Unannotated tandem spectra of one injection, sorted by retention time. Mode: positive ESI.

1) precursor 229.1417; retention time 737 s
<p m="126.0315" h="10"/> | <p m="139.9851" h="8"/> | <p m="158.9638" h="7"/> | <p m="171.9069" h="7"/> | <p m="175.1378" h="8"/> | <p m="186.9490" h="11"/> | <p m="186.9648" h="10"/> | <p m="187.9701" h="9"/> |
<p m="189.0190" h="8"/> | <p m="191.9817" h="9"/> | <p m="200.9704" h="6"/> | <p m="212.1240" h="6"/> | <p m="221.0071" h="9"/> | <p m="229.1409" h="100"/>

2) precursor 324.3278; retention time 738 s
<p m="111.0446" h="7"/> | <p m="126.1232" h="7"/> | <p m="127.1352" h="5"/> | <p m="131.9738" h="6"/> | <p m="147.0014" h="9"/> | <p m="182.0550" h="7"/> | <p m="198.2208" h="6"/> | <p m="201.1230" h="6"/> |
<p m="261.1415" h="6"/> | <p m="261.9008" h="13"/> | <p m="279.9045" h="15"/> | <p m="283.8884" h="7"/> | <p m="304.1378" h="5"/> | <p m="324.3276" h="100"/>

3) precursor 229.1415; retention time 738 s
<p m="83.9788" h="7"/> | <p m="129.9740" h="9"/> | <p m="132.9642" h="6"/> | <p m="149.0904" h="4"/> | <p m="157.1182" h="4"/> | <p m="158.9719" h="6"/> | <p m="163.9652" h="9"/> | <p m="167.0636" h="5"/> |
<p m="171.0939" h="5"/> | <p m="171.9956" h="14"/> | <p m="188.1168" h="5"/> | <p m="210.1271" h="6"/> | <p m="211.1372" h="8"/> | <p m="229.1416" h="100"/>

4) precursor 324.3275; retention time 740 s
<p m="121.9627" h="7"/> | <p m="126.1265" h="22"/> | <p m="183.0599" h="6"/> | <p m="189.0160" h="5"/> | <p m="192.9804" h="5"/> | <p m="196.9774" h="5"/> | <p m="208.8992" h="5"/> | <p m="219.1393" h="6"/> |
<p m="220.1038" h="5"/> | <p m="238.8804" h="6"/> | <p m="243.8928" h="7"/> | <p m="261.8951" h="20"/> | <p m="322.1582" h="8"/> | <p m="324.3279" h="100"/>

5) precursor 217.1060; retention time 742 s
<p m="80.9451" h="7"/> | <p m="90.9729" h="8"/> | <p m="115.0510" h="8"/> | <p m="133.9311" h="19"/> | <p m="135.0926" h="6"/> | <p m="135.9258" h="8"/> | <p m="151.9389" h="17"/> | <p m="153.9421" h="6"/> |
<p m="158.9621" h="6"/> | <p m="161.1264" h="9"/> | <p m="171.9511" h="6"/> | <p m="192.9903" h="18"/> | <p m="200.0909" h="7"/> | <p m="217.1063" h="100"/>

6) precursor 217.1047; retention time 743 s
<p m="80.9454" h="10"/> | <p m="115.9637" h="5"/> | <p m="117.9642" h="7"/> | <p m="133.9332" h="13"/> | <p m="148.9853" h="8"/> | <p m="151.9367" h="9"/> | <p m="153.9384" h="6"/> | <p m="165.9959" h="5"/> |
<p m="173.0927" h="8"/> | <p m="174.9521" h="5"/> | <p m="175.2026" h="6"/> | <p m="176.9500" h="6"/> | <p m="193.0108" h="15"/> | <p m="217.1045" h="100"/>

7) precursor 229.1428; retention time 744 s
<p m="90.9711" h="8"/> | <p m="110.1068" h="4"/> | <p m="116.9760" h="4"/> | <p m="123.0792" h="4"/> | <p m="155.0611" h="5"/> | <p m="163.9622" h="13"/> | <p m="171.9935" h="15"/> | <p m="180.8271" h="4"/> |
<p m="184.8922" h="7"/> | <p m="186.9464" h="5"/> | <p m="186.9798" h="5"/> | <p m="195.1396" h="5"/> | <p m="210.9932" h="5"/> | <p m="229.1411" h="100"/>

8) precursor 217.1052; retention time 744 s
<p m="80.9460" h="20"/> | <p m="90.0384" h="8"/> | <p m="90.9723" h="8"/> | <p m="133.9304" h="26"/> | <p m="150.9762" h="6"/> | <p m="153.9418" h="9"/> | <p m="158.9706" h="5"/> | <p m="162.9947" h="10"/> |
<p m="165.9859" h="6"/> | <p m="176.9603" h="6"/> | <p m="192.9704" h="7"/> | <p m="192.9906" h="6"/> | <p m="198.1903" h="7"/> | <p m="217.1029" h="100"/>

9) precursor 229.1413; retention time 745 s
<p m="144.9823" h="6"/> | <p m="160.9625" h="4"/> | <p m="162.9938" h="6"/> | <p m="163.9043" h="9"/> | <p m="171.9953" h="13"/> | <p m="174.9822" h="4"/> | <p m="184.9910" h="4"/> | <p m="187.0912" h="7"/> |
<p m="188.9095" h="8"/> | <p m="189.1123" h="6"/> | <p m="200.9698" h="12"/> | <p m="211.1059" h="9"/> | <p m="213.1186" h="7"/> | <p m="229.1440" h="100"/>

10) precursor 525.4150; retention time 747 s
<p m="96.9197" h="6"/> | <p m="261.1615" h="4"/> | <p m="443.3050" h="4"/> | <p m="507.4134" h="11"/> | <p m="508.4232" h="4"/> | <p m="509.4000" h="4"/> | <p m="510.4103" h="4"/> | <p m="522.5003" h="5"/> |
<p m="522.5687" h="4"/> | <p m="523.3636" h="6"/> | <p m="523.4180" h="9"/> | <p m="523.5119" h="8"/> | <p m="523.6018" h="7"/> | <p m="525.4169" h="100"/>

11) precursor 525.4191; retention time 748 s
<p m="128.1502" h="3"/> | <p m="181.0875" h="4"/> | <p m="193.0911" h="3"/> | <p m="197.0455" h="3"/> | <p m="201.1708" h="5"/> | <p m="416.0474" h="3"/> | <p m="488.4615" h="4"/> | <p m="507.4378" h="6"/> |
<p m="522.4903" h="3"/> | <p m="522.5843" h="4"/> | <p m="523.3292" h="4"/> | <p m="523.3990" h="13"/> | <p m="523.8859" h="5"/> | <p m="525.4205" h="100"/>

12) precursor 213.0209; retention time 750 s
<p m="111.0348" h="10"/> | <p m="124.0544" h="11"/> | <p m="129.0452" h="8"/> | <p m="131.0859" h="8"/> | <p m="135.9756" h="15"/> | <p m="148.9752" h="8"/> | <p m="156.0543" h="11"/> | <p m="162.9911" h="44"/> |
<p m="172.9574" h="10"/> | <p m="174.9835" h="9"/> | <p m="177.0667" h="12"/> | <p m="189.9688" h="8"/> | <p m="190.9700" h="14"/> | <p m="213.0192" h="100"/>

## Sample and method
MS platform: maXis
This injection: run type: blank
Data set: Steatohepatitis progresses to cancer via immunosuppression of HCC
